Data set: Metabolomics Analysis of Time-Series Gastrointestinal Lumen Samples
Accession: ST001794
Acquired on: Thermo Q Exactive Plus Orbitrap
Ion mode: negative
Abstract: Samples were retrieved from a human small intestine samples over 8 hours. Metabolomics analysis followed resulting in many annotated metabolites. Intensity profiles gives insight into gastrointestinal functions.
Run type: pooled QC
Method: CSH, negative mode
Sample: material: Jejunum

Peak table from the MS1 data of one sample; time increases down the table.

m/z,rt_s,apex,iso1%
214.0652,469,1.6e5,-
297.1522,469,1.3e5,-
141.0091,469,1.4e5,-
135.0344,470,2.1e5,-
344.9294,470,2.0e5,-
157.0856,470,1.6e5,-
212.0485,471,1.9e5,-
212.1026,471,1.6e5,-
139.0055,471,4.0e5,-
292.9451,471,1.2e5,-
455.0127,473,1.8e5,-
146.9645,473,1.4e5,-
129.0542,474,1.3e5,-
137.0260,474,1.8e5,-
352.9282,474,1.2e5,-
212.0142,475,9.0e5,-
212.9265,475,2.2e5,-
211.2263,475,1.8e5,-
135.0344,476,2.3e5,-
137.0259,476,1.6e5,-
310.9012,478,1.8e5,-
658.5902,478,1.1e5,-
370.2428,478,1.3e5,-
279.2321,479,1.4e5,-
233.9231,479,1.3e5,-
220.0190,479,1.3e5,-
875.6382,479,1.2e5,-
418.9661,479,1.1e5,-
391.3020,479,1.2e5,-
483.3270,480,1.6e5,-
213.1352,480,1.5e5,-
874.6407,480,1.3e5,-
897.6811,481,2.1e5,48
137.0260,481,2.1e5,-
212.0517,481,1.7e5,-
873.6363,482,2.0e5,-
135.0344,482,2.0e5,-
140.9837,482,1.6e5,-
382.9143,482,1.3e5,-
126.0909,483,1.3e5,-
